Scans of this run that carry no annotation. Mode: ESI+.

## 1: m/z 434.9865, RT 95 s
Mz:152.056 i:100 | Mz:238.973 i:17 | Mz:240.989 i:13 | Mz:256.984 i:14 | Mz:264.989 i:9 | Mz:291.004 i:7 | Mz:302.944 i:8 | Mz:303.952 i:78 | Mz:318.999 i:62 | Mz:320.955 i:58 | Mz:321.962 i:25 | Mz:332.980 i:15 | Mz:338.966 i:11 | Mz:434.988 i:21

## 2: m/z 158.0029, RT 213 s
Mz:53.939 i:5 | Mz:78.997 i:6 | Mz:97.007 i:27 | Mz:106.992 i:26 | Mz:125.002 i:100

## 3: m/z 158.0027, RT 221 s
Mz:53.939 i:4 | Mz:78.997 i:5 | Mz:95.085 i:6 | Mz:97.007 i:26 | Mz:106.992 i:25 | Mz:125.002 i:100 | Mz:148.018 i:3

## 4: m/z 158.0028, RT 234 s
Mz:53.939 i:4 | Mz:78.997 i:5 | Mz:95.085 i:7 | Mz:97.007 i:27 | Mz:106.992 i:23 | Mz:125.002 i:100

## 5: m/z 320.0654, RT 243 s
Mz:84.960 i:100 | Mz:102.970 i:23 | Mz:120.981 i:10 | Mz:194.080 i:8 | Mz:232.071 i:8 | Mz:279.039 i:4 | Mz:297.050 i:53 | Mz:315.060 i:22

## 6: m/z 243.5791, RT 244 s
Mz:84.960 i:9 | Mz:116.972 i:13 | Mz:166.045 i:12 | Mz:194.080 i:10 | Mz:195.087 i:12 | Mz:210.883 i:14 | Mz:220.906 i:11 | Mz:223.067 i:16 | Mz:224.975 i:21 | Mz:228.895 i:10 | Mz:232.071 i:100 | Mz:233.900 i:21 | Mz:238.879 i:12 | Mz:241.077 i:27

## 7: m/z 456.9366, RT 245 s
Mz:194.079 i:76 | Mz:208.882 i:40 | Mz:226.893 i:100 | Mz:251.022 i:34 | Mz:254.888 i:55 | Mz:267.017 i:61 | Mz:269.033 i:54 | Mz:280.867 i:30 | Mz:281.073 i:48 | Mz:285.028 i:53 | Mz:295.011 i:47 | Mz:313.022 i:74 | Mz:384.952 i:29 | Mz:456.937 i:40

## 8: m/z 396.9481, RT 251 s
Mz:56.965 i:4 | Mz:105.033 i:6 | Mz:124.021 i:7 | Mz:131.060 i:4 | Mz:192.033 i:32 | Mz:210.043 i:100 | Mz:218.011 i:4 | Mz:228.054 i:24 | Mz:236.022 i:46 | Mz:254.033 i:87 | Mz:272.044 i:5 | Mz:327.101 i:24 | Mz:353.080 i:5 | Mz:368.953 i:10

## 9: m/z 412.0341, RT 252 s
Mz:105.033 i:43 | Mz:118.065 i:37 | Mz:206.995 i:17 | Mz:219.021 i:25 | Mz:225.008 i:20 | Mz:282.045 i:24 | Mz:286.040 i:22 | Mz:296.060 i:17 | Mz:310.040 i:40 | Mz:323.046 i:30 | Mz:324.062 i:21 | Mz:327.042 i:32 | Mz:328.050 i:100 | Mz:341.057 i:34

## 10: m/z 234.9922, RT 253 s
Mz:55.935 i:18 | Mz:105.033 i:100 | Mz:129.958 i:18 | Mz:165.971 i:18 | Mz:166.991 i:22 | Mz:184.006 i:44 | Mz:189.995 i:45 | Mz:196.006 i:19 | Mz:199.976 i:20 | Mz:205.006 i:17 | Mz:205.989 i:29 | Mz:208.005 i:62 | Mz:221.984 i:19 | Mz:224.000 i:17

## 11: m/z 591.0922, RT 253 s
Mz:105.033 i:10 | Mz:219.021 i:11 | Mz:225.007 i:11 | Mz:282.044 i:17 | Mz:285.044 i:11 | Mz:296.060 i:12 | Mz:310.039 i:31 | Mz:323.047 i:16 | Mz:324.055 i:15 | Mz:327.042 i:12 | Mz:328.050 i:100 | Mz:340.050 i:45 | Mz:341.058 i:15 | Mz:412.034 i:20

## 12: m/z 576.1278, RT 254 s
Mz:192.033 i:27 | Mz:210.043 i:68 | Mz:218.012 i:6 | Mz:228.054 i:14 | Mz:236.022 i:54 | Mz:254.033 i:94 | Mz:272.044 i:7 | Mz:327.101 i:29 | Mz:345.111 i:7 | Mz:353.082 i:10 | Mz:358.058 i:3 | Mz:371.089 i:3 | Mz:397.070 i:100 | Mz:415.080 i:49

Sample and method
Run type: pooled QC
Method: laboratory 16
Dataset: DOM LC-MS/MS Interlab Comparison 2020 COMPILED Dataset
